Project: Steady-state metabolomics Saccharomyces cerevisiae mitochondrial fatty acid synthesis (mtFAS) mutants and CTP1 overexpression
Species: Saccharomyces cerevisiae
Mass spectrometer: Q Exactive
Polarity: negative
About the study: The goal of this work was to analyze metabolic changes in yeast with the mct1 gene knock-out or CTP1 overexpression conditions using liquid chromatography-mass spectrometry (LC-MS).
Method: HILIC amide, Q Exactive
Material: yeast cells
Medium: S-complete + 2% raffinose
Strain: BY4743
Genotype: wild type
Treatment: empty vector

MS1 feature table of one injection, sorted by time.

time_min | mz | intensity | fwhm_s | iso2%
4.46 | 140.002 | 1.9e6 | 2 | -
4.46 | 129.034 | 1.6e6 | 3 | -
4.46 | 120.061 | 1.5e6 | 5 | -
4.46 | 92.029 | 1.4e6 | 7 | -
4.46 | 184.063 | 9.5e6 | 3 | -
4.46 | 156.057 | 9.4e6 | 3 | -
4.46 | 196.063 | 8.0e6 | 3 | -
4.46 | 161.084 | 6.7e6 | 20 | -
4.46 | 155.037 | 6.6e6 | 3 | -
4.46 | 177.078 | 6.4e6 | 3 | -
4.46 | 211.074 | 6.2e6 | 8 | -
4.46 | 143.037 | 6.1e6 | 3 | -
4.46 | 239.105 | 5.2e6 | 8 | -
4.46 | 223.074 | 4.1e6 | 6 | -
4.46 | 135.068 | 3.5e6 | 45 | -
4.46 | 251.105 | 3.5e6 | 20 | -
4.46 | 181.052 | 3.4e6 | 8 | -
4.46 | 222.079 | 2.6e6 | 3 | -
4.46 | 144.044 | 2.6e6 | 3 | -
4.46 | 278.116 | 2.2e6 | 8 | -
4.46 | 129.046 | 2.1e6 | 3 | -
4.46 | 121.060 | 2.0e6 | 3 | -
4.46 | 121.056 | 1.9e6 | 3 | -
4.46 | 134.040 | 1.5e6 | 3 | -
4.46 | 218.068 | 1.4e6 | 3 | -
4.47 | 176.094 | 2.0e6 | 16 | -
4.47 | 136.892 | 7.5e6 | 2 | -
4.48 | 82.030 | 3.3e6 | 1 | -
4.48 | 82.041 | 5.1e6 | 1 | -
4.48 | 107.038 | 4.2e6 | 2 | -
4.48 | 224.094 | 3.6e6 | 8 | -
4.48 | 160.063 | 3.6e6 | 8 | -
4.48 | 264.100 | 3.1e6 | 8 | -
4.48 | 141.021 | 3.0e6 | 2 | -
4.48 | 240.100 | 2.0e6 | 5 | -
4.48 | 173.066 | 1.9e6 | 4 | -
4.48 | 140.002 | 1.8e6 | 5 | -
4.49 | 252.100 | 5.6e6 | 13 | -
4.49 | 229.084 | 3.3e6 | 8 | -
4.49 | 255.100 | 2.9e6 | 6 | -
4.49 | 253.084 | 2.5e6 | 4 | -
4.49 | 218.105 | 2.1e6 | 28 | -
4.49 | 282.111 | 1.8e6 | 28 | -
4.49 | 250.085 | 1.8e6 | 5 | -
4.49 | 409.092 | 1.7e6 | 3 | -
4.49 | 291.111 | 1.6e6 | 8 | -
4.49 | 217.085 | 1.6e6 | 3 | -
4.49 | 244.084 | 1.6e6 | 5 | -
4.49 | 263.105 | 1.5e6 | 6 | -
4.49 | 265.084 | 1.4e6 | 2 | -
4.49 | 160.052 | 7.1e6 | 9 | -
4.49 | 237.090 | 6.5e6 | 27 | -
4.49 | 131.062 | 2.2e6 | 3 | -
4.49 | 208.063 | 2.0e6 | 10 | -
4.49 | 226.093 | 1.6e6 | 2 | -
4.49 | 280.132 | 1.5e6 | 3 | -
4.49 | 145.016 | 1.5e6 | 5 | -
4.49 | 133.016 | 1.5e6 | 4 | -
4.49 | 97.005 | 1.4e6 | 3 | -
4.50 | 89.015 | 9.9e6 | 2 | -
4.50 | 96.057 | 7.6e6 | 2 | -
4.50 | 82.030 | 3.6e6 | 4 | -
4.50 | 242.105 | 2.3e6 | 12 | -
4.50 | 151.063 | 2.1e6 | 22 | -
4.50 | 119.049 | 1.6e6 | 2 | -
4.50 | 84.029 | 1.5e6 | 2 | -
4.50 | 124.016 | 1.4e6 | 5 | -
4.51 | 731.028 | 4.5e6 | 2 | -
4.51 | 267.109 | 2.6e6 | 2 | -
4.51 | 215.105 | 1.7e6 | 43 | -
4.51 | 232.084 | 1.5e6 | 13 | -
4.51 | 245.061 | 4.4e6 | 2 | -
4.51 | 252.082 | 3.1e6 | 2 | -
4.51 | 94.925 | 2.3e6 | 2 | -
4.51 | 244.067 | 1.4e6 | 17 | -
4.55 | 281.089 | 7.2e6 | 2 | -
4.55 | 135.895 | 4.8e6 | 1 | -
4.55 | 153.869 | 3.7e6 | 2 | -
4.55 | 132.868 | 3.4e6 | 1 | -
4.55 | 287.140 | 2.3e6 | 1 | -
4.55 | 195.811 | 1.7e6 | 1 | -
4.55 | 169.834 | 1.5e6 | 1 | -
4.55 | 162.843 | 1.4e6 | 3 | -
4.55 | 464.278 | 3.0e6 | 3 | -
4.58 | 82.030 | 2.9e6 | 2 | -
4.58 | 107.038 | 3.3e6 | 4 | -
4.60 | 144.044 | 2.9e6 | 3 | -
4.61 | 82.041 | 5.1e6 | 2 | -
4.61 | 265.121 | 1.5e6 | 13 | -
4.62 | 96.960 | 7.6e6 | 1 | -
4.62 | 135.895 | 6.6e6 | 1 | -
4.62 | 132.868 | 4.0e6 | 2 | -
4.62 | 135.971 | 2.5e6 | 3 | -
4.62 | 132.901 | 2.4e6 | 2 | -
4.62 | 137.892 | 2.2e6 | 2 | -
4.62 | 178.073 | 1.7e6 | 12 | -
4.62 | 162.843 | 1.5e6 | 2 | -
4.62 | 82.041 | 4.5e6 | 2 | -
4.65 | 82.041 | 3.8e6 | 2 | -
4.68 | 82.041 | 5.5e6 | 4 | -
4.68 | 106.045 | 5.2e6 | 2 | -
4.68 | 81.046 | 3.0e6 | 4 | -
4.68 | 144.045 | 2.7e6 | 1 | -
4.68 | 121.029 | 2.6e6 | 3 | -
4.68 | 140.002 | 2.2e6 | 2 | -
4.68 | 106.046 | 1.7e6 | 3 | -
4.69 | 531.287 | 4.1e6 | 7 | -
4.71 | 135.895 | 9.4e6 | 1 | -
4.71 | 166.018 | 8.9e6 | 2 | -
4.71 | 190.037 | 4.3e6 | 1 | -
4.71 | 135.971 | 4.2e6 | 1 | -
4.71 | 261.134 | 4.0e6 | 2 | -
4.71 | 132.901 | 4.0e6 | 1 | -
4.71 | 132.868 | 3.9e6 | 1 | -
4.71 | 254.116 | 3.4e6 | 7 | -
4.71 | 137.892 | 3.3e6 | 1 | -
4.71 | 287.140 | 2.9e6 | 2 | -
4.71 | 155.866 | 2.6e6 | 8 | -
4.71 | 169.834 | 2.6e6 | 2 | -
4.71 | 267.109 | 2.5e6 | 3 | -
4.71 | 277.120 | 2.5e6 | 2 | -
4.71 | 163.088 | 2.4e6 | 3 | -
4.71 | 195.114 | 2.2e6 | 2 | -
4.71 | 137.987 | 2.2e6 | 2 | -
4.71 | 167.837 | 2.0e6 | 2 | -
4.71 | 106.981 | 1.9e6 | 1 | -
4.71 | 94.981 | 1.9e6 | 5 | -
4.71 | 243.171 | 1.8e6 | 5 | -
4.71 | 79.957 | 1.7e6 | 2 | -
4.71 | 268.059 | 1.6e6 | 4 | -
4.71 | 188.036 | 1.5e6 | 3 | -
4.74 | 82.041 | 4.7e6 | 2 | -
4.74 | 82.030 | 4.3e6 | 7 | -
4.74 | 106.047 | 1.6e6 | 6 | -
4.74 | 262.085 | 1.4e6 | 2 | -
4.75 | 134.048 | 8.8e6 | 1 | -
4.75 | 602.220 | 1.9e6 | 7 | -
4.77 | 106.037 | 2.0e6 | 1 | -
4.77 | 124.016 | 1.9e6 | 2 | -
4.77 | 107.038 | 4.8e6 | 1 | -
4.77 | 82.041 | 4.7e6 | 1 | -
4.77 | 131.041 | 3.7e6 | 4 | -
4.77 | 134.060 | 3.0e6 | 9 | -
4.77 | 121.028 | 2.9e6 | 2 | -
4.77 | 120.061 | 1.6e6 | 4 | -
4.78 | 106.045 | 5.3e6 | 2 | -
4.78 | 92.014 | 1.5e6 | 4 | -
4.79 | 136.892 | 7.4e6 | 1 | -
4.80 | 120.021 | 8.9e6 | 4 | -
4.80 | 108.021 | 6.3e6 | 4 | -
4.80 | 106.037 | 4.3e6 | 2 | -
4.80 | 141.021 | 3.4e6 | 4 | -
4.80 | 118.005 | 2.8e6 | 2 | -
4.80 | 106.046 | 2.8e6 | 2 | -
4.80 | 145.016 | 2.7e6 | 1 | -
4.80 | 133.016 | 1.9e6 | 3 | -
4.80 | 114.010 | 1.4e6 | 4 | -
4.81 | 82.041 | 5.2e6 | 2 | -
4.81 | 82.030 | 3.8e6 | 1 | -
4.81 | 106.037 | 2.7e6 | 2 | -
4.83 | 82.041 | 5.5e6 | 3 | -
4.83 | 94.005 | 1.6e6 | 3 | -
4.83 | 136.892 | 9.9e6 | 1 | -
4.83 | 172.098 | 4.7e6 | 12 | -
4.83 | 82.030 | 5.1e6 | 2 | -
4.83 | 130.088 | 2.0e6 | 13 | -
4.85 | 305.127 | 1.9e6 | 3 | -
4.88 | 136.892 | 5.8e6 | 3 | -
4.88 | 159.032 | 6.7e6 | 5 | -
4.88 | 82.030 | 4.7e6 | 3 | -
4.88 | 121.028 | 3.8e6 | 1 | -
4.88 | 132.021 | 3.6e6 | 6 | -
4.88 | 186.042 | 2.7e6 | 6 | -
4.88 | 144.021 | 2.5e6 | 5 | -
4.88 | 174.042 | 2.3e6 | 1 | -
4.88 | 171.032 | 1.9e6 | 1 | -
4.88 | 130.029 | 1.7e6 | 1 | -
4.88 | 106.036 | 1.4e6 | 1 | -
4.89 | 82.041 | 4.8e6 | 2 | -
4.89 | 122.056 | 2.1e6 | 1 | -
4.91 | 97.005 | 2.5e6 | 4 | -
4.91 | 124.016 | 2.0e6 | 5 | -
4.91 | 145.016 | 1.9e6 | 5 | -
4.91 | 103.018 | 1.5e6 | 1 | -
4.91 | 119.025 | 7.1e6 | 5 | -
4.91 | 170.047 | 5.2e6 | 5 | -
4.91 | 82.041 | 5.0e6 | 1 | -
4.91 | 117.021 | 4.9e6 | 4 | -
4.91 | 108.021 | 4.3e6 | 5 | -
4.91 | 131.041 | 3.9e6 | 4 | -
4.91 | 132.040 | 3.9e6 | 3 | -
4.91 | 141.021 | 3.3e6 | 4 | -
4.91 | 144.044 | 2.8e6 | 5 | -
4.91 | 79.030 | 2.7e6 | 6 | -
4.91 | 135.057 | 2.0e6 | 3 | -
4.91 | 102.010 | 2.0e6 | 5 | -
4.91 | 119.049 | 1.8e6 | 5 | -
4.91 | 198.042 | 1.6e6 | 5 | -
4.91 | 129.034 | 1.6e6 | 8 | -
4.92 | 133.016 | 1.5e6 | 5 | -
